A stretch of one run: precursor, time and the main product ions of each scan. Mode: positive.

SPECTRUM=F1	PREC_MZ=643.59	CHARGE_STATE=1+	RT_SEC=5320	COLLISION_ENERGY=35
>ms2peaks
272.83 / 669
290.63 / 221
294.27 / 300
324.47 / 232
335.38 / 948
336.06 / 322
337.31 / 350
389.04 / 237
397.21 / 352
399.31 / 287
415.21 / 215
421.15 / 549
467.22 / 165
471.19 / 199
481.17 / 314
513.27 / 312
530.88 / 181
567.03 / 209
583.45 / 376
585.28 / 209
607.07 / 508
608.27 / 999
611.61 / 273
622.03 / 306
625.02 / 457
625.63 / 316
626.70 / 248
643.48 / 562

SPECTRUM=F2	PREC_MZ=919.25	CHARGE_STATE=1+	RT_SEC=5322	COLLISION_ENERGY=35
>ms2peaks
287.04 / 999
843.23 / 12

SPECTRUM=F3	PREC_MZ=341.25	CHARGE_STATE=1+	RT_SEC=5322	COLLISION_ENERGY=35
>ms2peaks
108.96 / 15
121.00 / 33
130.85 / 14
134.97 / 33
143.03 / 32
156.91 / 38
168.92 / 11
173.04 / 26
182.93 / 11
187.04 / 26
196.82 / 12
247.18 / 40
259.17 / 10
295.23 / 21
299.35 / 14
305.32 / 39
313.27 / 15
323.21 / 999

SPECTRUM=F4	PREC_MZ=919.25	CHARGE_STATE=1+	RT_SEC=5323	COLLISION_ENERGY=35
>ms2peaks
287.08 / 999
288.12 / 304
355.22 / 12
625.40 / 17
831.50 / 14
873.87 / 16
902.44 / 12

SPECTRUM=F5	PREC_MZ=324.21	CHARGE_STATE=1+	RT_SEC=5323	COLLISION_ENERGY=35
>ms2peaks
211.98 / 37
268.19 / 999
306.03 / 30

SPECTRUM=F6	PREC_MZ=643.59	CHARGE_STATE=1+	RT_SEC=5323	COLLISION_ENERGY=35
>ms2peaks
213.23 / 133
224.05 / 136
251.04 / 205
256.97 / 186
293.24 / 145
335.40 / 999
336.36 / 148
339.26 / 136
361.14 / 155
383.38 / 155
397.44 / 232
411.32 / 216
413.45 / 194
451.44 / 321
478.84 / 231
489.54 / 106
545.49 / 255
576.42 / 213
597.11 / 140
597.88 / 169
600.26 / 183
601.93 / 119
607.27 / 129
608.57 / 155
611.21 / 212
624.82 / 300
625.52 / 914
626.24 / 163

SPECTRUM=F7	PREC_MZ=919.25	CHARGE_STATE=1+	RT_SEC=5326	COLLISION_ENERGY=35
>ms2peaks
287.03 / 999
288.15 / 164
901.29 / 12

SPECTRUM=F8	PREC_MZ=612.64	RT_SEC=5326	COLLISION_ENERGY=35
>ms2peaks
185.11 / 271
203.05 / 126
220.02 / 200
220.69 / 236
281.46 / 350
292.42 / 160
305.35 / 543
311.17 / 178
338.21 / 250
407.93 / 307
416.93 / 150
476.60 / 293
502.41 / 122
510.25 / 122
524.41 / 340
526.18 / 173
538.17 / 209
539.23 / 143
542.84 / 122
561.40 / 173
563.33 / 234
565.78 / 168
567.19 / 457
571.18 / 135
576.68 / 271
577.35 / 122
594.36 / 999
595.40 / 992

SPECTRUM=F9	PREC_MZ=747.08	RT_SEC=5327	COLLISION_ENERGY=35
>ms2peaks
251.63 / 124
306.00 / 137
353.45 / 183
355.37 / 169
359.21 / 175
378.30 / 168
481.19 / 132
494.20 / 176
497.18 / 187
533.18 / 121
562.59 / 132
567.34 / 139
576.93 / 202
584.40 / 127
593.58 / 121
612.38 / 212
618.76 / 162
623.14 / 122
658.61 / 179
665.35 / 132
672.29 / 142
688.90 / 121
691.38 / 396
701.39 / 253
711.26 / 564
728.33 / 999
729.36 / 524
732.34 / 179

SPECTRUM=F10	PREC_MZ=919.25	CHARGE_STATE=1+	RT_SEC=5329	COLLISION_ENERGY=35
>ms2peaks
287.01 / 999
288.16 / 332
581.03 / 30
744.44 / 16
851.90 / 18

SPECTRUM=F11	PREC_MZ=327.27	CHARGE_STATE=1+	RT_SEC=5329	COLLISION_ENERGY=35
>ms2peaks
94.95 / 16
97.92 / 16
110.91 / 24
111.92 / 16
128.99 / 29
129.94 / 20
141.96 / 16
144.06 / 17
155.00 / 32
156.05 / 19
169.02 / 22
169.96 / 17
200.15 / 18
212.09 / 18
214.12 / 40
216.09 / 30
227.17 / 28
228.20 / 39
249.65 / 23
250.32 / 49
268.24 / 16
279.16 / 18
282.15 / 85
292.09 / 61
297.19 / 32
300.10 / 20
310.20 / 999
311.18 / 40

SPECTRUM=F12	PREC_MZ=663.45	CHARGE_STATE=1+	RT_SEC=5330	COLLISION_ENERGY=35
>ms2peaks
289.06 / 11
391.13 / 24
466.55 / 17
491.56 / 12
495.21 / 57
522.54 / 20
551.28 / 556
573.55 / 12
607.30 / 999
629.20 / 11
631.17 / 12
645.28 / 55
646.32 / 11

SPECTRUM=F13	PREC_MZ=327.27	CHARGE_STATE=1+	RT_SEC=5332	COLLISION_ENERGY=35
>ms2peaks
109.02 / 20
111.02 / 28
128.89 / 20
129.93 / 36
143.05 / 17
144.10 / 17
155.02 / 23
170.02 / 17
172.02 / 22
185.99 / 24
198.04 / 22
200.03 / 27
212.31 / 26
213.07 / 24
214.08 / 60
216.00 / 30
227.26 / 18
228.14 / 35
230.05 / 16
249.20 / 24
250.31 / 79
282.29 / 82
286.15 / 24
292.26 / 57
297.16 / 36
300.20 / 25
310.15 / 999
311.12 / 33

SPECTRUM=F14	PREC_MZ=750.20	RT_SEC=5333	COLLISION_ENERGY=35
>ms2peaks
254.89 / 242
297.08 / 338
311.21 / 277
327.19 / 222
365.06 / 143
379.20 / 450
403.08 / 168
410.43 / 241
415.15 / 203
457.29 / 147
477.45 / 147
489.18 / 394
491.39 / 145
495.79 / 147
504.27 / 165
542.20 / 178
545.29 / 159
570.02 / 141
601.45 / 368
608.75 / 505
642.28 / 209
663.61 / 147
675.33 / 714
703.78 / 154
713.45 / 301
731.47 / 879
732.43 / 999
733.23 / 157

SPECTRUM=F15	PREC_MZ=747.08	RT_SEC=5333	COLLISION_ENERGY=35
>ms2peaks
241.04 / 252
298.20 / 231
351.07 / 289
354.85 / 474
358.03 / 231
413.11 / 298
416.35 / 196
418.28 / 384
451.23 / 202
473.55 / 267
504.55 / 245
524.96 / 476
550.53 / 195
573.48 / 218
629.50 / 195
647.01 / 238
658.05 / 421
661.01 / 237
687.44 / 361
701.65 / 300
702.51 / 253
703.63 / 999
717.27 / 376
723.23 / 599
727.86 / 504
728.89 / 768
729.66 / 512
746.76 / 338

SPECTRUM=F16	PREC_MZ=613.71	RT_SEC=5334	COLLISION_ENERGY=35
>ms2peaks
205.06 / 141
221.19 / 142
235.08 / 131
265.16 / 87
307.61 / 69
311.23 / 111
335.50 / 91
341.15 / 130
359.26 / 89
369.36 / 66
377.36 / 87
383.75 / 134
418.81 / 87
475.10 / 122
488.93 / 99
518.86 / 74
520.67 / 108
522.60 / 117
539.27 / 83
553.66 / 160
555.52 / 81
567.15 / 77
569.82 / 311
571.25 / 268
577.35 / 290
578.12 / 183
595.34 / 999
596.16 / 269

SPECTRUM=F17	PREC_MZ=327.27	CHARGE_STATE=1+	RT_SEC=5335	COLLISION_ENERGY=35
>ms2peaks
94.96 / 18
110.97 / 15
128.81 / 25
129.95 / 16
136.94 / 20
142.94 / 37
155.96 / 16
183.98 / 13
211.16 / 14
213.02 / 29
214.15 / 53
215.97 / 35
227.16 / 14
228.19 / 35
240.02 / 13
244.18 / 15
249.33 / 22
250.18 / 49
268.28 / 23
269.41 / 15
279.24 / 24
282.30 / 78
285.87 / 15
292.23 / 50
297.22 / 61
300.21 / 25
310.20 / 999
311.03 / 17

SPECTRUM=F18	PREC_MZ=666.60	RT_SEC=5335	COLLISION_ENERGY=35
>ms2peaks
254.96 / 141
278.35 / 198
283.35 / 108
370.00 / 160
374.27 / 238
380.09 / 391
395.10 / 151
410.03 / 174
420.42 / 220
434.34 / 181
438.61 / 184
464.21 / 117
476.33 / 159
517.34 / 148
538.28 / 117
551.56 / 364
554.10 / 644
562.69 / 170
596.66 / 123
609.03 / 392
610.21 / 763
613.44 / 137
615.12 / 131
620.16 / 246
630.46 / 430
631.14 / 136
634.62 / 208
648.55 / 999

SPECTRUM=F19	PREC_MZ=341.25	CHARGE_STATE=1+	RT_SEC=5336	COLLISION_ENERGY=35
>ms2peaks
108.95 / 26
110.97 / 14
120.81 / 15
123.04 / 15
136.77 / 14
165.01 / 16
174.99 / 25
199.19 / 13
207.14 / 11
211.12 / 12
215.25 / 14
245.22 / 10
247.22 / 22
249.25 / 40
255.20 / 13
273.21 / 10
283.31 / 13
287.25 / 12
297.25 / 18
298.13 / 13
301.21 / 37
307.15 / 60
310.95 / 12
315.32 / 14
323.16 / 12
325.22 / 999
326.29 / 14

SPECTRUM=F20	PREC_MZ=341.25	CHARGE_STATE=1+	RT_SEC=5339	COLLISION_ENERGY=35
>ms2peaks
108.92 / 17
110.96 / 20
120.92 / 14
123.06 / 12
136.88 / 19
146.99 / 15
174.87 / 22
199.03 / 13
240.34 / 33
247.25 / 16
249.21 / 34
297.25 / 15
301.16 / 72
307.23 / 72
325.19 / 999
326.21 / 19

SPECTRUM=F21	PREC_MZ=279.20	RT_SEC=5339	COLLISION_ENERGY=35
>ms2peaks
82.91 / 37
94.95 / 60
120.93 / 41
122.96 / 40
131.02 / 36
132.99 / 40
135.06 / 93
148.97 / 102
151.02 / 189
159.03 / 43
161.08 / 44
163.06 / 56
167.04 / 61
173.07 / 49
176.98 / 45
187.00 / 57
191.00 / 50
192.93 / 69
201.08 / 63
203.12 / 43
205.10 / 36
219.20 / 79
221.13 / 104
233.15 / 401
234.98 / 116
237.07 / 35
243.16 / 143
261.11 / 999

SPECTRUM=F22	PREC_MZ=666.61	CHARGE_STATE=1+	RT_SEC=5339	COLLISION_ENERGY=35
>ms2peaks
213.28 / 81
286.96 / 86
289.03 / 111
314.11 / 105
341.07 / 104
367.24 / 184
370.48 / 98
372.37 / 142
432.62 / 142
466.19 / 98
484.96 / 125
494.15 / 115
510.35 / 101
521.32 / 135
524.97 / 108
539.47 / 220
548.58 / 82
568.68 / 89
578.44 / 91
594.83 / 96
605.60 / 161
607.47 / 160
609.44 / 138
610.55 / 742
620.09 / 207
628.17 / 84
648.35 / 999
649.85 / 92

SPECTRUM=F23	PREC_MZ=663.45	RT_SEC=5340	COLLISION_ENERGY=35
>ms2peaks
280.32 / 11
283.13 / 14
360.40 / 11
413.37 / 13
489.38 / 10
491.31 / 15
495.34 / 44
501.75 / 11
515.45 / 13
533.28 / 10
539.49 / 12
551.31 / 449
607.37 / 999
617.08 / 10
645.35 / 46

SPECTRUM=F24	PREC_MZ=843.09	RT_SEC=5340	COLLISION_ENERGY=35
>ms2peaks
271.40 / 295
307.11 / 263
341.11 / 293
363.02 / 322
374.16 / 236
395.27 / 548
507.05 / 883
526.44 / 414
578.98 / 690
583.10 / 428
654.30 / 298
673.00 / 279
682.49 / 229
704.72 / 642
728.80 / 469
730.29 / 219
762.81 / 293
779.21 / 322
780.27 / 426
782.51 / 412
784.45 / 307
788.63 / 263
798.46 / 248
799.93 / 463
814.40 / 558
823.01 / 845
824.42 / 810
825.57 / 999

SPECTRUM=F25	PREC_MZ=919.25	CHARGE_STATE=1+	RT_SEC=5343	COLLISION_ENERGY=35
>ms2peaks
287.13 / 999
487.25 / 10
581.20 / 14

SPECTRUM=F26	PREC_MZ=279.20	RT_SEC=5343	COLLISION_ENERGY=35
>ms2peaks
94.95 / 43
108.85 / 36
120.97 / 33
132.95 / 47
135.07 / 80
145.06 / 37
147.03 / 42
149.05 / 69
150.96 / 226
159.03 / 53
160.95 / 36
163.12 / 52
167.03 / 57
173.15 / 57
176.99 / 53
187.12 / 38
190.92 / 37
193.07 / 88
201.07 / 54
203.12 / 33
215.12 / 39
219.20 / 38
221.03 / 73
233.13 / 436
235.09 / 67
243.19 / 111
261.15 / 999
263.10 / 37

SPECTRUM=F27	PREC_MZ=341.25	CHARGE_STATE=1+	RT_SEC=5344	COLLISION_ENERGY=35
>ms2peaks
108.99 / 35
110.88 / 21
122.99 / 15
136.92 / 15
166.90 / 11
247.26 / 29
249.18 / 21
255.27 / 18
283.15 / 15
287.29 / 11
296.84 / 17
298.24 / 16
301.16 / 33
307.18 / 83
311.15 / 14
323.46 / 12
325.25 / 999
326.30 / 19

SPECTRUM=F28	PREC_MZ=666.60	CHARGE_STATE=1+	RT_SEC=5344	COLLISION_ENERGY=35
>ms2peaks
226.23 / 204
229.18 / 344
261.99 / 220
277.25 / 176
330.30 / 397
345.30 / 338
391.43 / 269
396.21 / 401
411.39 / 282
429.00 / 596
448.63 / 303
495.30 / 212
520.18 / 191
554.58 / 331
577.50 / 450
581.42 / 215
588.53 / 254
594.21 / 246
599.04 / 460
606.10 / 198
609.20 / 303
610.44 / 182
617.02 / 183
630.62 / 456
647.53 / 325
648.66 / 999
649.41 / 476
651.59 / 184

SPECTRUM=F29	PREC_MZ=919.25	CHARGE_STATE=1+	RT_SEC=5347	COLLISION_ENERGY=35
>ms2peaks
287.10 / 999

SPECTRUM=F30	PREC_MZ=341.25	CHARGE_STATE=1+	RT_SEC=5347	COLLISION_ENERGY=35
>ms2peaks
120.91 / 19
134.89 / 21
142.98 / 22
157.04 / 24
159.01 / 11
168.95 / 14
173.07 / 24
183.08 / 20
187.06 / 12
245.16 / 13
247.19 / 21
295.12 / 14
299.22 / 14
305.25 / 33
313.19 / 16
323.21 / 999

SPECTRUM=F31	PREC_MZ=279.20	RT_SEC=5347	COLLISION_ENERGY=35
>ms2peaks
94.93 / 56
106.92 / 57
132.99 / 36
134.95 / 82
145.03 / 43
147.01 / 33
149.08 / 64
150.90 / 262
153.04 / 34
159.04 / 57
161.02 / 38
162.94 / 73
166.98 / 54
173.09 / 54
177.05 / 38
187.02 / 46
191.05 / 33
193.08 / 90
201.05 / 58
209.02 / 30
215.21 / 37
219.07 / 40
221.11 / 74
233.19 / 422
235.03 / 122
243.13 / 99
261.17 / 999
262.91 / 52

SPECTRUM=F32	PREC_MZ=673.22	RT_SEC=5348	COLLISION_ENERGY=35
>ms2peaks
225.19 / 272
236.11 / 167
265.10 / 178
304.04 / 131
307.43 / 143
322.32 / 105
358.34 / 110
369.01 / 102
397.45 / 149
408.97 / 146
412.35 / 114
455.18 / 102
457.25 / 109
461.49 / 139
505.49 / 188
515.20 / 175
521.96 / 119
529.40 / 99
585.39 / 192
597.46 / 297
615.36 / 116
621.11 / 105
629.17 / 133
637.16 / 131
641.28 / 170
654.69 / 698
655.57 / 999
656.35 / 160

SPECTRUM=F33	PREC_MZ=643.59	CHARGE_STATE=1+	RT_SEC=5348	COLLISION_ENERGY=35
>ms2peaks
281.24 / 173
288.04 / 155
296.97 / 230
309.18 / 173
333.83 / 131
335.44 / 663
339.06 / 181
341.28 / 181
371.17 / 497
389.39 / 117
391.24 / 218
417.42 / 121
471.44 / 130
484.31 / 138
492.29 / 155
539.17 / 236
543.83 / 180
555.43 / 207
565.24 / 250
570.23 / 212
583.15 / 240
598.48 / 270
599.40 / 281
602.13 / 535
607.22 / 233
625.34 / 999
627.49 / 169
643.78 / 147

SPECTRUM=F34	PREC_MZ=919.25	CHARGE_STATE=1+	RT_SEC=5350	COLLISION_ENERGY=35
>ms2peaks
287.09 / 999
473.36 / 11

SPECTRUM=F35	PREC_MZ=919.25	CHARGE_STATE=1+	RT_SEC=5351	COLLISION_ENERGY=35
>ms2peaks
287.04 / 999
288.09 / 286
581.09 / 11
743.49 / 12

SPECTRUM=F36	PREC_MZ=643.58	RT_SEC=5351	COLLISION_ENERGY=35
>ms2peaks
205.06 / 268
253.06 / 278
254.72 / 203
285.26 / 150
306.92 / 156
308.34 / 156
329.50 / 156
335.40 / 999
337.69 / 178
352.46 / 309
399.52 / 172
437.44 / 457
450.32 / 405
452.26 / 309
463.51 / 184
468.50 / 285
495.21 / 448
541.50 / 337
545.92 / 201
555.59 / 172
562.54 / 327
597.02 / 357
597.65 / 242
601.97 / 159
607.62 / 464
616.29 / 351
625.00 / 869
627.72 / 178

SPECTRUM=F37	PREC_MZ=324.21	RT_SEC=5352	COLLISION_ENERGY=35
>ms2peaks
212.02 / 39
268.14 / 999
306.23 / 20

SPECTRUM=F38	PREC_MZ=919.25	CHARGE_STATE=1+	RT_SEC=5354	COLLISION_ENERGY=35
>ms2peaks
287.04 / 999
288.06 / 176
410.24 / 16
521.43 / 14
572.21 / 13
581.25 / 13
626.06 / 12

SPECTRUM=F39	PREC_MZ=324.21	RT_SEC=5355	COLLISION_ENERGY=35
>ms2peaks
182.87 / 11
212.08 / 24
268.14 / 999
306.16 / 22

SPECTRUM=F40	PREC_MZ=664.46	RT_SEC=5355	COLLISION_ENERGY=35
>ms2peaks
216.97 / 23
265.03 / 37
277.16 / 22
303.17 / 49
308.91 / 24
321.56 / 35
333.80 / 22
337.23 / 18
342.96 / 26
367.39 / 19
451.35 / 16
457.48 / 17
486.07 / 21
496.22 / 37
534.21 / 29
535.30 / 53
551.15 / 212
552.34 / 352
559.30 / 18
579.29 / 19
605.60 / 18
607.25 / 336
608.37 / 999
629.33 / 38
636.51 / 24
645.14 / 26
646.23 / 68
647.30 / 609

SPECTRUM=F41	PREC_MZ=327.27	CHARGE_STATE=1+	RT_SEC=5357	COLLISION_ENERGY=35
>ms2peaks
94.94 / 20
96.97 / 20
111.92 / 15
122.90 / 17
128.86 / 27
129.97 / 19
131.65 / 15
137.04 / 20
143.01 / 34
144.04 / 17
151.82 / 15
155.01 / 14
156.93 / 16
184.28 / 17
199.92 / 26
213.20 / 23
214.15 / 47
228.13 / 29
249.05 / 22
250.19 / 62
282.27 / 77
286.29 / 19
291.65 / 19
292.30 / 30
297.14 / 31
300.22 / 38
310.17 / 999
311.03 / 27

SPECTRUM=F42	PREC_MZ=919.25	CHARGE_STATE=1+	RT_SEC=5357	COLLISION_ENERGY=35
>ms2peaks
287.11 / 999
288.20 / 323
589.56 / 18
790.32 / 12
873.31 / 10
884.98 / 14

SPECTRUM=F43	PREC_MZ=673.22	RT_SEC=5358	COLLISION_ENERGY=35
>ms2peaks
247.32 / 115
269.17 / 115
291.37 / 255
295.27 / 115
323.27 / 148
325.36 / 181
327.46 / 273
361.22 / 127
370.19 / 108
404.91 / 118
421.52 / 156
423.41 / 118
445.17 / 190
458.60 / 201
481.22 / 373
487.20 / 228
515.31 / 149
524.04 / 148
533.49 / 143
541.12 / 177
554.47 / 116
569.61 / 177
608.44 / 180
627.09 / 177
636.62 / 192
654.75 / 999
655.52 / 501
656.41 / 196

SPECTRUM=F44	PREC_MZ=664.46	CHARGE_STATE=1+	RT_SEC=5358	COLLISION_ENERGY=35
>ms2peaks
209.17 / 13
221.13 / 18
232.97 / 13
277.19 / 109
303.50 / 18
309.13 / 23
321.04 / 45
343.32 / 19
354.12 / 17
366.99 / 25
448.80 / 21
453.33 / 19
496.67 / 43
535.30 / 101
541.19 / 16
551.47 / 204
552.23 / 371
603.52 / 21
604.79 / 33
607.16 / 165
608.35 / 999
617.46 / 24
618.24 / 20
620.38 / 30
628.06 / 19
632.43 / 13
646.55 / 128
647.24 / 692

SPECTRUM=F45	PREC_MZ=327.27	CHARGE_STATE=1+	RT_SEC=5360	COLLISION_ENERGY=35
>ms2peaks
94.97 / 11
97.01 / 13
111.05 / 13
111.91 / 14
129.00 / 25
129.97 / 24
141.01 / 13
143.01 / 20
143.95 / 11
155.03 / 16
158.02 / 12
167.55 / 15
170.00 / 21
199.93 / 23
212.07 / 12
214.13 / 38
222.23 / 13
227.14 / 13
228.11 / 49
249.07 / 11
250.15 / 57
254.15 / 11
282.16 / 60
292.18 / 51
297.22 / 23
300.11 / 26
310.14 / 999
311.02 / 26

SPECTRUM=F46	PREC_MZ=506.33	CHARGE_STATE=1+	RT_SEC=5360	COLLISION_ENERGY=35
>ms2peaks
225.10 / 14
260.21 / 17
273.13 / 20
291.34 / 84
307.35 / 14
309.53 / 11
334.63 / 38
347.20 / 14
365.33 / 555
396.14 / 10
409.39 / 11
444.29 / 15
445.36 / 38
460.25 / 17
462.65 / 18
470.91 / 10
488.19 / 999
489.10 / 17
506.48 / 20

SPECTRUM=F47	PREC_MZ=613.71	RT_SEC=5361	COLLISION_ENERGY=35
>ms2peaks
222.28 / 304
269.31 / 168
287.38 / 176
306.37 / 199
307.48 / 312
323.16 / 190
325.28 / 163
371.28 / 177
395.38 / 181
397.46 / 236
405.12 / 286
441.14 / 182
451.47 / 190
455.39 / 416
463.14 / 254
473.25 / 373
525.16 / 170
526.71 / 218
550.00 / 168
551.40 / 161
555.13 / 172
567.32 / 198
568.04 / 204
577.51 / 200
578.26 / 187
586.32 / 247
595.41 / 999
596.15 / 771

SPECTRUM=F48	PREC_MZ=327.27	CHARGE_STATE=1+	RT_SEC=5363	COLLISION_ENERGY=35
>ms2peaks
96.94 / 22
108.98 / 17
110.85 / 14
112.11 / 21
128.83 / 43
129.87 / 34
140.90 / 16
144.04 / 31
155.10 / 22
155.98 / 23
169.17 / 14
170.07 / 15
185.67 / 21
198.16 / 24
213.08 / 26
214.11 / 85
227.15 / 18
228.22 / 58
248.70 / 23
249.55 / 23
250.33 / 43
279.26 / 19
282.15 / 81
292.29 / 53
297.21 / 31
300.12 / 21
310.19 / 999
311.05 / 18

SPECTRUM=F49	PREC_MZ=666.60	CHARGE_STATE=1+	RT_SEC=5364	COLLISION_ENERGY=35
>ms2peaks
219.24 / 216
230.64 / 88
285.20 / 97
309.35 / 85
309.97 / 123
310.94 / 155
327.16 / 160
336.27 / 136
359.96 / 72
389.18 / 85
456.32 / 102
466.09 / 113
479.18 / 97
489.67 / 82
526.34 / 115
554.15 / 102
562.17 / 77
571.52 / 85
580.11 / 230
599.35 / 104
605.47 / 89
608.60 / 152
610.52 / 459
620.56 / 98
630.41 / 259
632.44 / 98
648.59 / 999
649.47 / 254

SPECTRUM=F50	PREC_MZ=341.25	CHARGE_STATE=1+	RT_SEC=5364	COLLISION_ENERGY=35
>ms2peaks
108.94 / 33
110.93 / 29
120.77 / 12
122.89 / 34
134.96 / 17
137.18 / 19
151.12 / 10
159.02 / 17
160.99 / 18
171.43 / 16
175.00 / 16
188.96 / 15
199.15 / 12
211.07 / 15
213.14 / 12
243.64 / 13
244.48 / 15
247.29 / 30
249.08 / 44
255.05 / 13
259.39 / 21
297.36 / 21
301.19 / 33
302.12 / 22
307.26 / 84
315.09 / 14
325.22 / 999
326.26 / 41

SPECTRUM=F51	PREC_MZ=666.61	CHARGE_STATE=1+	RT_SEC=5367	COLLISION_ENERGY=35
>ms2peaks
289.25 / 193
327.27 / 229
353.41 / 280
366.21 / 222
393.54 / 238
428.89 / 265
461.44 / 180
468.11 / 227
511.01 / 248
534.17 / 263
545.11 / 407
574.84 / 314
576.20 / 321
579.20 / 195
591.73 / 324
593.28 / 238
599.38 / 185
609.51 / 443
610.50 / 511
617.73 / 204
619.52 / 494
620.15 / 410
622.08 / 206
623.71 / 377
628.12 / 313
631.07 / 539
647.91 / 590
649.04 / 999

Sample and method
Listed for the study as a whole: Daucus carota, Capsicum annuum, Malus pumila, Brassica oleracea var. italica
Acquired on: LTQ-FT (Thermo Fisher Scientific)
Run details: organism: Daucus carota; isolate: KDRI2022_SE62_KP004; tissue: root
Dataset: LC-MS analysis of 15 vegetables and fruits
